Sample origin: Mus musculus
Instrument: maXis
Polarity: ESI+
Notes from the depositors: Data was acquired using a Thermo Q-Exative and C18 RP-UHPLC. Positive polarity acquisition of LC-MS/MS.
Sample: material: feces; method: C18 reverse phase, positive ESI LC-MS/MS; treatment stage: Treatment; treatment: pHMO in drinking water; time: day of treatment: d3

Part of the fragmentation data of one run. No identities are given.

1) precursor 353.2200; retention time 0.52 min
S (above 40% of base peak): 172.0950, 166.0873, 120.0806 | M (10-40%): 228.1238, 222.0693, 205.0530, 202.1495, 188.0677, 173.1003, 167.0868, 162.0529, 156.0769, 149.0588, 148.0881, 136.0740, 130.0482, 121.0835, 110.0728

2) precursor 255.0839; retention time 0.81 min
S (above 40% of base peak): 234.9518, 120.0812 | M (10-40%): 255.0800, 236.9489, 235.9507, 221.0169, 216.9716, 216.9396, 199.9268, 198.9296, 169.0984, 165.0552, 150.0904, 148.1145, 129.1023, 107.0493, 103.0531, 97.9896

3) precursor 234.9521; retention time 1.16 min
S (above 40% of base peak): 234.9527 | M (10-40%): 216.9417, 212.9198, 208.9281, 200.9249, 199.0273, 198.9299, 184.9680, 180.9193, 175.0755, 168.9237, 139.0166, 137.0338, 130.9368, 130.0687, 120.0810, 99.9834, 95.0698

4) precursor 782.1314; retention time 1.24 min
S (above 40% of base peak): 144.0815 | M (10-40%): 622.0266, 161.1077, 145.0849 | W (below 10%): 732.2415, 721.0576, 688.0330, 660.9956, 624.0298, 623.0648, 623.0215, 591.5276, 530.2144, 513.1019, 435.0734, 421.4850, 123.9659, 63.0169

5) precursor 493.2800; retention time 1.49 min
S (above 40% of base peak): 493.2762 | M (10-40%): 476.2544, 419.1931, 332.1667, 330.2572, 313.2036, 307.1666, 265.0808, 246.0706, 240.1733, 229.2482, 212.1799, 200.1282, 167.1189, 155.1180, 129.1382, 98.0979, 86.0984

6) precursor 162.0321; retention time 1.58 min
S (above 40% of base peak): 144.0451, 116.0501 | M (10-40%): 146.0595, 143.0357, 136.0209, 134.0586, 133.0526, 127.0226, 118.0686, 117.0548, 114.0346, 107.0498, 106.0642, 105.0576, 105.0324, 104.0517, 89.0403, 81.9656

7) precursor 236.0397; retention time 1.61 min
S (above 40% of base peak): 162.0553 | M (10-40%): 224.0249, 221.0293, 220.0279, 218.0140, 210.0445, 206.0120, 202.0770, 202.0179, 200.0058, 198.9335, 184.0084, 174.0243, 163.0593, 144.0452, 134.0609, 106.0377, 105.0336

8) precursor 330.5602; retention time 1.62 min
S (above 40% of base peak): 162.0560 | M (10-40%): 282.0286, 264.0183, 246.0077, 238.0391, 224.0235, 220.0296, 202.0175, 163.0589, 144.0447 | W (below 10%): 256.0480, 254.0336, 247.0116, 236.0233, 208.0618, 206.0124, 184.0069, 134.0599

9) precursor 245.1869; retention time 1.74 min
S (above 40% of base peak): 162.0558, 86.0967 | M (10-40%): 238.0397, 220.0258, 218.0134, 210.0430, 206.0155, 205.9432, 203.0215, 202.0188, 200.0520, 192.0318, 163.0593, 144.0451, 134.0619 | W (below 10%): 200.0023, 172.0097, 116.0540

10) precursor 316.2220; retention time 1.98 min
S (above 40% of base peak): 277.1289, 231.0773 | M (10-40%): 302.1230, 299.9115, 284.1160, 265.0074, 259.1196, 257.1050, 233.1367, 202.0979, 187.0884, 174.0562, 171.1505, 165.0602, 151.0662, 149.0646, 113.0728 | W (below 10%): 134.0602

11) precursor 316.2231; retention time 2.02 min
S (above 40% of base peak): 277.1296, 259.1210 | M (10-40%): 302.1228, 284.1128, 279.1709, 257.1043, 233.1400, 231.0773, 187.0883, 173.1301, 171.1527, 150.0555, 132.0443 | W (below 10%): 144.1016, 134.0611, 126.0632, 113.0684, 111.0579

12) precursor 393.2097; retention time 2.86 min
S (above 40% of base peak): 393.2086 | M (10-40%): 184.0981, 129.1037, 116.0714 | W (below 10%): 313.1548, 276.1347, 251.1488, 216.0614, 208.0889, 186.1210, 173.1244, 166.0960, 164.1104, 164.0732, 147.0465, 124.0502, 120.0793, 119.0483

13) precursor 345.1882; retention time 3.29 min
S (above 40% of base peak): 345.1865 | M (10-40%): 301.2004, 253.1432, 247.0850, 228.0490, 211.0613, 185.1661, 181.1372, 172.9746, 161.0431, 150.0708, 142.0859, 134.0710, 130.0866, 129.1041, 120.0820, 99.0492, 84.0811

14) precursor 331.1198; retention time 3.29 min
S (above 40% of base peak): 165.0539, 149.0589 | M (10-40%): 252.0784, 251.1797, 244.1066, 225.0862, 205.1423, 201.1360, 189.0612, 173.0609, 171.1128, 166.0564, 161.0614, 152.0725, 137.0614, 123.0887, 123.0465, 105.0688

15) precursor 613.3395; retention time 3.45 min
S (above 40% of base peak): 613.3403 | M (10-40%): 263.1411, 102.0559 | W (below 10%): 611.3441, 352.2005, 324.2004, 321.1932, 273.1241, 257.0594, 250.1539, 243.1311, 215.1409, 213.1570, 185.0953, 136.0773, 129.1055, 120.0822, 116.0705

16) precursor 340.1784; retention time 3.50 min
S (above 40% of base peak): 313.1401, 230.0373, 215.1036, 174.1322, 161.0168, 153.1225, 147.1120, 137.0615, 136.0741, 130.0685, 129.0548, 120.0801, 116.0732, 112.1107, 109.0662, 107.0515, 105.0708, 91.0564

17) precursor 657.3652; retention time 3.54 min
S (above 40% of base peak): 657.3641 | M (10-40%): 342.2008, 273.1694, 243.1352, 229.1573, 229.1197, 187.1518, 186.0896, 143.1176, 136.0774, 129.1009, 125.0728, 120.0832, 116.0727, 86.0965 | W (below 10%): 611.3892, 415.1680, 351.2151

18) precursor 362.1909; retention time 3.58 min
S (above 40% of base peak): 362.1859, 344.1734, 327.1286, 272.1079, 263.0769, 245.0699, 239.1216, 205.1283, 196.0822, 187.1433, 183.0931, 165.0667, 149.0329, 137.0956, 136.0677, 133.1015, 120.0846, 116.0701

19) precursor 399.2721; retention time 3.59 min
S (above 40% of base peak): 399.2711 | M (10-40%): 397.2560, 359.0903, 355.0879, 307.0980, 285.0926, 281.0833, 279.0561, 268.1214, 266.1051, 263.0823, 225.1573, 221.1312, 187.1122, 182.0497, 180.1038, 105.0691, 91.0539

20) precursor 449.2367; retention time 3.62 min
S (above 40% of base peak): 449.2366, 377.2148 | M (10-40%): 378.2214, 110.0711 | W (below 10%): 369.1255, 347.1296, 327.1150, 258.1544, 257.1108, 223.1015, 178.0576, 162.1032, 159.0903, 156.0826, 139.0846, 136.0752, 129.1013, 120.0814

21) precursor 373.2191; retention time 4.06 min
S (above 40% of base peak): 373.2165 | M (10-40%): 371.2368, 303.1356, 281.1721, 258.0868, 235.0933, 234.0751, 233.0823, 215.1036, 199.1813, 180.0356, 177.0546, 129.0728, 115.0386, 113.0595, 111.0788, 107.0525, 105.0736

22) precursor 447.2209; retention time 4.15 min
S (above 40% of base peak): 447.2211, 375.2002 | M (10-40%): 376.1998, 317.1938 | W (below 10%): 445.2687, 389.2191, 382.1303, 317.1557, 315.1013, 262.1512, 259.0880, 201.1306, 149.1008, 136.0635, 132.0639, 110.0234, 107.0494, 101.0756

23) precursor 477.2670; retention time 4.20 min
S (above 40% of base peak): 477.2670, 405.2441 | M (10-40%): 406.2491, 247.0839 | W (below 10%): 475.3628, 475.3173, 475.2748, 474.3527, 388.2077, 370.1900, 352.1826, 351.1846, 333.1723, 235.0423, 211.0612, 184.0762, 173.1028, 159.0789

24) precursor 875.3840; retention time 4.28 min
S (above 40% of base peak): 875.3807 | M (10-40%): 873.3713 | W (below 10%): 713.2300, 666.7275, 516.2455, 515.3007, 417.1458, 398.1897, 317.1777, 285.1415, 252.0692, 202.1072, 180.1040, 166.0862, 161.0533, 143.0868, 129.1057, 111.1208

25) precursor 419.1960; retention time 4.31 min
S (above 40% of base peak): 419.1971, 347.1746, 345.1862, 292.1165, 231.0919 | M (10-40%): 417.3407, 417.2047, 416.3329, 348.1851, 307.1417, 289.1257, 273.1660, 249.1067, 241.1732, 191.0581, 173.0488, 107.0476, 102.0875

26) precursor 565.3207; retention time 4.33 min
S (above 40% of base peak): 565.3201, 493.2998 | M (10-40%): 563.3576, 563.3221, 562.3156, 494.2993, 319.1312, 177.0569, 137.0579 | W (below 10%): 337.1029, 297.0751, 293.1458, 277.2144, 250.1431, 237.0921, 208.0889, 167.0704, 121.0677

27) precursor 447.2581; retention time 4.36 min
S (above 40% of base peak): 447.2569, 375.2353 | M (10-40%): 376.2391 | W (below 10%): 445.2683, 377.2399, 369.2059, 253.1900, 195.0814, 169.1335, 140.1071, 137.0525, 136.0626, 124.1156, 124.0760, 95.0879

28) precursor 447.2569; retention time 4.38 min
S (above 40% of base peak): 447.2567, 375.2349 | M (10-40%): 376.2368 | W (below 10%): 445.2655, 377.2417, 317.1909, 295.2272, 253.1939, 206.0974, 168.1045, 163.1112, 140.1058, 136.0627, 134.0256, 133.1043, 124.0761, 120.0813, 107.0878

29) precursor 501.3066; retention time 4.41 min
S (above 40% of base peak): 273.1584, 245.1654, 217.1715 | M (10-40%): 498.3138, 313.1237, 307.0627, 296.0805, 274.1632, 246.1691, 221.1306, 195.1382, 191.1043, 171.1197, 147.1149, 134.0964, 132.0796, 116.0693, 98.0983

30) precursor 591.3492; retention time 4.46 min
S (above 40% of base peak): 278.1911 | M (10-40%): 279.1940, 233.1334 | W (below 10%): 280.1952, 234.1359, 191.0858, 117.0702, 105.0696
